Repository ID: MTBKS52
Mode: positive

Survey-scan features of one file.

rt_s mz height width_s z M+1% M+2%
898 485.288 5.8e1 6 1 44 -
898 466.265 5.8e1 4 - - -
898 270.102 5.6e1 9 - - -
898 144.983 3.1e1 6 - - -
898 271.107 3.1e1 5 - - -
898 562.553 2.1e1 6 - - -
898 602.572 1.3e1 5 - - -
898 968.542 1.6e1 4 - - -
899 606.588 2.2e1 7 - - -
899 290.619 2.0e1 8 - - -
899 239.240 1.6e1 8 - - -
899 103.960 1.2e1 8 - - -
899 339.172 4.8e1 7 - - -
899 449.274 4.6e1 3 - - -
899 641.121 2.8e1 11 - - -
899 594.586 2.6e1 3 - - -
899 524.535 2.0e1 4 - - -
899 682.148 2.0e1 6 - - -
899 399.399 1.4e1 6 - - -
900 336.338 3.3e1 6 - - -
900 548.527 2.8e1 4 - - -
900 142.994 2.5e1 6 - - -
900 554.573 2.4e1 4 - - -
900 537.520 1.8e1 12 - - -
900 336.330 3.4e1 5 - - -
900 564.551 2.9e1 5 - - -
900 146.982 2.0e1 4 - - -
900 570.460 1.1e1 4 - - -
901 536.516 3.2e1 8 - - -
901 244.889 1.8e1 5 - - -
901 526.546 1.6e1 6 - - -
901 100.962 1.6e1 9 - - -
901 263.246 1.5e1 5 - - -
902 302.981 5.5e1 11 - - -
902 448.261 4.9e1 13 - - -
902 566.565 4.1e1 20 1 41 -
902 580.224 3.2e1 4 - - -
902 142.989 3.0e1 4 - - -
902 524.518 2.7e1 4 - - -
902 482.475 2.2e1 3 - - -
902 433.235 1.6e1 5 - - -
902 449.268 4.5e1 5 - - -
902 508.288 3.8e1 5 - - -
902 641.136 3.2e1 3 - - -
902 453.791 1.9e1 7 - - -
902 662.659 1.8e1 3 - - -
902 648.650 1.8e1 8 - - -
902 582.228 1.8e1 7 - - -
902 660.634 1.8e1 8 - - -
902 674.652 1.4e1 6 - - -
902 108.516 1.3e1 3 - - -
902 586.543 1.3e1 10 - - -
902 1024.465 1.1e1 5 - - -
903 144.980 3.8e1 3 - - -
903 592.580 2.6e1 12 - - -
903 622.637 2.4e1 3 - - -
903 256.911 2.2e1 4 - - -
903 553.553 1.2e1 6 - - -
903 110.017 2.5e1 6 - - -
903 538.211 2.3e1 6 3 85 -
903 609.260 2.1e1 4 - - -
903 689.111 1.8e1 4 - - -
903 286.912 1.8e1 6 - - -
903 688.138 1.6e1 7 - - -
903 709.130 1.5e1 6 - - -
904 639.112 2.4e1 4 - - -
904 466.272 5.4e1 8 - - -
904 186.983 4.6e1 16 - - -
904 270.099 4.3e1 7 - - -
904 608.624 2.5e1 5 - - -
904 512.509 2.4e1 4 - - -
904 117.964 2.4e1 9 - - -
904 453.791 1.9e1 7 - - -
904 480.451 1.7e1 4 - - -
904 968.573 1.5e1 5 - - -
905 309.306 3.8e1 3 - - -
905 641.125 3.2e1 4 - - -
905 620.623 2.8e1 7 - - -
905 562.536 2.7e1 9 - - -
905 618.605 2.7e1 8 - - -
905 304.977 2.2e1 8 - - -
905 596.601 2.0e1 5 - - -
905 656.612 1.5e1 4 - - -
905 542.206 3.6e1 12 - - -
905 536.516 3.2e1 8 - - -
905 625.634 1.7e1 4 - - -
905 600.561 1.4e1 5 - - -
905 661.652 1.2e1 3 - - -
905 678.695 1.1e1 4 - - -
905 637.627 1.1e1 5 - - -
906 485.296 5.3e1 4 1 32 -
906 145.959 3.9e1 21 - - -
906 494.807 1.5e1 6 - - -
906 485.286 4.8e1 7 - - -
906 138.983 3.4e1 5 - - -
906 548.528 2.7e1 5 - - -
906 544.492 1.6e1 7 - - -
906 536.205 1.5e1 7 - - -
907 338.340 2.8e1 6 - - -
907 100.961 2.5e1 8 - - -
907 967.586 2.1e1 5 - - -
907 684.157 1.3e1 5 - - -
907 186.987 5.2e1 15 - - -
907 302.981 4.9e1 8 - - -
907 604.590 2.4e1 3 - - -
907 624.635 1.9e1 4 - - -
907 484.499 1.8e1 6 - - -
907 643.149 1.6e1 4 - - -
907 635.627 1.3e1 6 - - -
908 284.914 3.8e1 5 - - -
908 594.601 3.4e1 10 - - -
908 580.217 3.3e1 10 - - -
908 616.579 2.4e1 4 - - -
908 537.199 2.3e1 12 - - -
908 638.661 1.7e1 3 - - -
908 521.493 1.4e1 4 - - -
908 112.968 1.4e1 5 - - -
908 311.265 5.5e1 11 - - -
908 580.586 4.2e1 8 - - -
908 271.103 3.2e1 3 - - -
908 564.555 2.9e1 5 - - -
908 560.524 2.6e1 6 - - -
908 610.634 2.3e1 5 - - -
908 338.347 2.1e1 7 - - -
908 101.970 1.4e1 21 - - -
909 115.967 5.8e1 41 - - -
909 110.020 3.0e1 30 - - -
909 102.127 1.9e1 6 - - -
909 433.237 1.7e1 8 - - -
909 480.444 1.7e1 5 - - -
909 664.684 1.5e1 3 - - -
909 603.583 1.3e1 6 - - -
909 449.273 4.4e1 7 - - -
909 468.470 2.0e1 4 - - -
909 532.493 2.0e1 7 - - -
909 518.478 1.9e1 3 - - -
909 715.192 1.7e1 3 - - -
909 239.241 1.2e1 6 - - -
910 145.963 5.1e1 5 - - -
910 101.010 4.3e1 13 - - -
910 552.556 3.4e1 3 - - -
910 483.275 2.6e1 7 - - -
910 605.597 2.0e1 5 - - -
910 969.574 1.9e1 16 - - -
910 579.569 1.7e1 7 - - -
910 182.195 1.5e1 5 - - -
910 435.252 1.3e1 5 - - -
910 245.883 4.5e1 6 - - -
910 494.477 2.0e1 13 - - -
910 544.208 1.8e1 7 - - -
910 582.239 1.8e1 6 - - -
910 244.890 1.5e1 7 - - -
910 312.269 1.1e1 4 - - -
911 270.606 1.5e1 5 - - -
911 582.227 2.6e1 6 - - -
911 546.499 2.5e1 11 - - -
911 551.541 2.3e1 5 - - -
911 137.970 1.9e1 5 - - -
911 102.511 1.8e1 7 - - -
911 685.122 1.7e1 5 - - -
911 478.441 1.2e1 4 - - -
911 111.276 1.1e1 4 - - -
912 466.266 5.6e1 7 - - -
912 101.509 4.8e1 41 - - -
912 592.583 3.9e1 11 - - -
912 165.994 3.0e1 6 - - -
912 590.568 2.9e1 13 - - -
912 498.507 2.6e1 15 - - -
912 588.545 2.4e1 8 - - -
912 511.504 1.4e1 5 - - -
912 504.462 1.1e1 5 - - -
912 604.588 3.2e1 4 - - -
912 103.958 1.6e1 6 - - -
913 591.261 4.8e1 3 - - -
913 286.911 2.5e1 8 - - -
913 146.981 2.3e1 7 - - -
913 610.645 2.2e1 4 - - -
913 290.617 1.4e1 7 - - -
913 643.136 1.4e1 5 - - -
913 101.011 4.2e1 31 - - -
913 138.982 4.1e1 14 - - -
913 496.485 3.3e1 10 - - -
913 110.017 2.5e1 5 - - -
914 534.514 3.7e1 12 - - -
914 578.197 2.9e1 10 - - -
914 589.247 4.3e1 4 - - -
914 114.017 3.0e1 19 - - -
914 256.921 2.7e1 4 - - -
915 485.287 5.5e1 7 - - -
915 578.577 3.4e1 5 - - -
915 989.531 2.1e1 5 - - -
915 586.527 1.4e1 2 - - -
915 453.783 2.6e1 4 - - -
915 563.526 2.4e1 5 - - -
915 304.986 1.8e1 6 - - -
915 619.605 1.8e1 7 - - -
916 314.287 4.8e1 12 - - -
916 522.504 3.4e1 17 - - -
916 622.632 2.9e1 6 - - -
916 649.647 1.7e1 7 - - -
916 543.207 4.3e1 11 - - -
916 510.509 3.6e1 3 - - -
916 141.957 3.4e1 5 - - -
916 498.514 2.2e1 8 - - -
916 969.575 2.0e1 10 - - -
916 687.141 1.9e1 7 - - -
916 658.638 1.7e1 6 - - -
917 538.536 5.2e1 8 - - -
917 506.260 4.7e1 18 - - -
917 142.993 4.6e1 22 - - -
917 393.225 2.6e1 4 - - -
917 638.640 2.5e1 3 - - -
917 544.200 1.8e1 7 - - -
917 582.220 4.4e1 5 - - -
917 146.986 2.8e1 6 - - -
918 508.493 2.8e1 6 - - -
918 616.585 2.1e1 4 - - -
918 509.282 1.8e1 5 - - -
918 113.519 1.6e1 10 - - -
918 495.473 1.6e1 3 - - -
918 245.888 4.0e1 6 - - -
918 592.591 3.6e1 3 - - -
918 496.492 3.4e1 4 - - -
918 534.502 2.7e1 6 - - -
918 520.486 2.4e1 4 - - -
918 591.562 2.3e1 5 - - -
918 113.964 1.6e1 4 - - -
919 580.579 3.8e1 12 - - -
919 602.584 2.7e1 5 - - -
919 542.201 2.4e1 3 - - -
919 641.114 2.0e1 5 - - -
919 156.997 1.6e1 2 - - -
919 467.281 6.1e1 10 - - -
919 466.268 3.8e1 4 - - -
919 582.597 3.2e1 7 - - -
919 551.539 3.1e1 3 - - -
919 579.572 2.3e1 4 - - -
919 511.501 1.6e1 5 - - -
919 492.460 1.5e1 6 - - -
919 706.733 1.3e1 4 - - -
920 485.296 5.3e1 20 - - -
920 223.992 5.3e1 26 - - -
920 566.563 3.6e1 6 - - -
920 632.608 3.1e1 6 - - -
920 634.626 2.9e1 5 - - -
920 165.997 2.9e1 5 - - -
920 506.472 2.3e1 3 - - -
920 546.518 2.2e1 7 - - -
920 523.482 1.7e1 5 - - -
920 507.469 1.6e1 5 - - -
920 117.966 2.3e1 20 - - -
920 100.963 2.3e1 4 - - -
920 678.696 1.7e1 7 - - -
920 663.667 1.6e1 7 - - -
921 186.982 5.2e1 6 - - -
921 550.535 4.9e1 13 - - -
921 284.919 3.4e1 6 - - -
921 537.526 2.3e1 3 - - -
921 470.485 1.5e1 6 - - -
921 592.576 3.7e1 3 - - -
921 286.915 1.9e1 3 - - -
921 156.991 1.8e1 7 - - -
922 552.553 4.4e1 9 - - -
922 576.559 4.1e1 13 - - -
922 590.570 3.6e1 10 - - -
922 662.667 2.8e1 3 - - -
922 102.129 2.3e1 17 - - -
922 672.656 2.2e1 5 - - -
922 547.495 1.6e1 3 - - -
922 584.513 1.6e1 4 - - -
922 544.479 1.4e1 4 - - -
922 167.993 1.4e1 4 - - -
922 540.552 4.4e1 5 - - -
922 554.577 3.8e1 4 - - -
922 616.571 2.3e1 8 - - -
922 480.449 1.7e1 6 - - -
922 506.461 1.6e1 4 - - -
922 990.537 1.1e1 5 - - -
923 526.537 3.5e1 6 - - -
923 182.968 6.3e1 10 - - -
923 145.960 4.6e1 17 - - -
923 608.613 4.5e1 7 - - -
923 620.617 3.7e1 6 - - -
923 508.493 3.5e1 6 - - -
923 534.512 3.5e1 4 - - -
923 558.507 2.3e1 2 - - -
923 660.637 2.1e1 10 - - -
923 527.238 1.4e1 6 - - -
923 285.918 1.1e1 8 - - -
924 539.207 6.2e1 3 - - -
924 566.578 5.2e1 5 - - -
924 648.637 3.3e1 3 - - -
924 560.529 3.2e1 7 - - -
924 638.654 2.8e1 9 - - -
924 586.538 2.5e1 5 - - -
924 688.681 2.0e1 4 - - -
924 652.670 2.0e1 4 - - -
924 117.960 1.7e1 4 - - -
924 483.282 1.5e1 6 - - -
924 223.994 5.3e1 23 - - -
924 546.502 2.8e1 6 1 45 -
924 623.637 1.9e1 6 - - -
924 182.192 1.4e1 7 - - -
925 510.499 3.8e1 6 - - -
925 453.795 2.5e1 10 - - -
925 539.553 1.7e1 4 - - -
925 607.616 1.7e1 3 - - -
925 687.139 1.5e1 9 - - -
925 602.570 3.2e1 11 - - -
925 542.208 2.9e1 6 - - -
925 676.665 1.9e1 7 - - -
926 562.535 4.0e1 8 - - -
926 610.635 3.2e1 12 - - -
926 146.983 3.2e1 16 - - -
926 284.916 3.0e1 7 - - -
926 563.533 2.8e1 8 - - -
926 630.601 2.4e1 5 - - -
926 165.999 2.4e1 5 - - -
926 535.501 2.2e1 3 - - -
926 589.551 2.2e1 7 - - -
926 506.483 1.8e1 4 - - -
926 706.705 1.7e1 6 - - -
926 514.542 1.4e1 4 - - -
926 228.195 1.1e1 4 - - -
926 592.581 4.9e1 7 - - -
926 223.990 4.4e1 4 - - -
926 618.601 3.2e1 15 - - -
926 575.543 2.3e1 10 - - -
926 511.503 2.0e1 2 - - -
926 570.611 1.6e1 2 - - -
927 186.985 4.7e1 8 - - -
927 633.617 2.7e1 9 - - -
927 337.282 2.1e1 9 - - -
927 114.020 1.9e1 6 - - -
927 245.884 3.8e1 3 - - -
927 506.256 3.6e1 6 - - -
927 596.621 3.4e1 5 - - -
927 646.628 3.3e1 9 - - -
927 715.201 2.7e1 4 - - -
927 103.960 1.9e1 8 - - -
927 621.613 1.8e1 9 - - -
927 601.555 1.3e1 5 - - -
928 538.541 5.5e1 8 - - -
928 551.531 3.2e1 7 - - -
928 496.494 2.6e1 4 - - -
928 593.586 2.4e1 16 - - -
928 518.483 2.0e1 4 - - -
928 535.514 1.7e1 6 - - -
928 566.568 4.9e1 4 - - -
928 588.552 3.6e1 10 - - -
928 526.529 3.5e1 4 - - -
928 512.522 3.1e1 11 - - -
928 473.246 1.4e1 7 - - -
928 156.995 1.3e1 8 - - -
928 494.810 1.2e1 5 - - -
928 530.491 1.1e1 5 - - -
929 578.577 4.1e1 5 - - -
929 574.540 3.5e1 7 - - -
929 624.651 3.4e1 6 - - -
929 674.666 2.9e1 4 - - -
929 619.615 1.9e1 6 - - -
930 138.981 3.2e1 3 - - -
930 652.683 2.0e1 6 - - -
930 927.230 1.7e1 5 - - -
930 597.636 1.5e1 7 - - -
930 576.556 5.1e1 10 - - -
930 539.204 4.1e1 6 3 61 -
930 534.517 2.7e1 5 - - -
930 466.268 2.1e1 5 - - -
930 531.275 1.9e1 4 - - -
930 615.562 1.2e1 5 - - -
930 613.551 1.2e1 3 - - -
931 578.569 5.0e1 13 - - -
931 508.276 4.5e1 7 - - -
931 636.649 3.7e1 3 - - -
931 510.512 3.3e1 4 - - -
931 589.554 1.4e1 4 - - -
931 102.093 1.2e1 5 - - -
931 580.581 5.1e1 3 - - -
931 590.566 3.9e1 6 - - -
931 623.631 3.0e1 8 - - -
931 525.519 2.1e1 9 - - -
931 647.636 1.6e1 8 - - -
932 662.658 2.7e1 9 - - -
932 449.269 2.4e1 7 - - -
932 678.678 1.8e1 4 - - -
932 224.991 1.1e1 4 - - -
932 596.614 3.7e1 7 - - -
932 467.288 3.4e1 3 - - -
932 702.691 1.9e1 3 - - -
932 149.026 1.4e1 6 - - -
932 514.542 1.4e1 3 - - -
932 494.823 1.2e1 5 - - -
932 516.342 1.1e1 3 - - -
933 634.636 4.0e1 2 - - -
933 648.648 3.9e1 5 - - -
933 582.596 3.7e1 7 - - -
933 186.982 3.4e1 3 - - -
933 581.576 3.2e1 3 - - -
933 506.268 2.5e1 6 - - -
